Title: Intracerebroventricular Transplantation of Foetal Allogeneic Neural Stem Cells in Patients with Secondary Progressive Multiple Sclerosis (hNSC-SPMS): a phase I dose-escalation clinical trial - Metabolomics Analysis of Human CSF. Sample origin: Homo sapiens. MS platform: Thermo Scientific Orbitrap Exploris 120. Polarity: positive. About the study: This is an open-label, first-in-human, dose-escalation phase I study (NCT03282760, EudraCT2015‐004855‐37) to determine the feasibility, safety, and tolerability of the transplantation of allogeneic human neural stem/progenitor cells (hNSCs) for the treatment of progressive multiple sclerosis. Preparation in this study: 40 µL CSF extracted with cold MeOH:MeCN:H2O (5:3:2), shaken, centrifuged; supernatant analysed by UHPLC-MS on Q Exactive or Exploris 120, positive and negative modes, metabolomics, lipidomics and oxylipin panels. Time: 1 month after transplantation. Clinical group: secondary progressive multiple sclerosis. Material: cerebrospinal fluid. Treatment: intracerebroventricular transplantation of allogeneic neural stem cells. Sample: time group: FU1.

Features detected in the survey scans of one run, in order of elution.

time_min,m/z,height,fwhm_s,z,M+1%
1.79,303.9993,8.2e4,1,-,-
1.80,246.1700,2.7e5,1,-,-
1.80,201.1097,1.5e5,1,-,-
1.80,419.7573,1.3e5,1,2,57
1.80,453.2785,8.8e4,1,-,-
1.80,475.2916,2.2e5,1,2,46
1.80,586.3602,2.2e5,1,2,81
1.80,247.1441,2.0e5,1,-,-
1.80,641.8943,1.6e5,1,2,84
1.80,619.8811,1.0e5,1,-,-
1.81,613.3792,2.0e5,1,3,113
1.81,576.3567,2.0e5,1,3,119
1.81,697.4288,1.7e5,1,-,-
1.81,620.8882,1.5e5,1,-,-
1.81,539.3342,1.5e5,1,3,113
1.81,565.3547,1.4e5,1,-,-
1.81,599.0383,1.4e5,1,3,134
1.81,635.7263,1.3e5,1,-,-
1.81,672.7494,1.3e5,1,-,-
1.81,571.3558,9.7e4,1,-,-
1.81,675.4162,8.5e4,1,-,-
1.81,626.8888,8.1e4,1,2,94
1.81,650.7364,2.6e5,1,-,-
1.81,786.9844,2.5e5,1,1,37
1.81,687.4257,1.8e5,1,3,122
1.81,636.3971,1.7e5,1,3,111
1.81,724.4473,1.7e5,1,3,123
1.81,562.3521,1.5e5,1,-,-
1.81,710.1071,1.4e5,1,3,152
1.81,761.4703,1.4e5,1,3,150
1.81,743.0410,1.4e5,1,-,-
1.81,714.4439,1.4e5,1,-,-
1.81,682.4242,1.3e5,1,-,-
1.81,799.1628,1.3e5,1,-,-
1.81,821.5109,1.2e5,1,-,-
1.81,798.4945,1.0e5,1,-,-
1.81,640.7336,1.0e5,1,-,-
1.81,603.3762,9.5e4,1,-,-
1.81,746.7956,9.1e4,1,-,-
1.81,784.4884,8.9e4,1,-,-
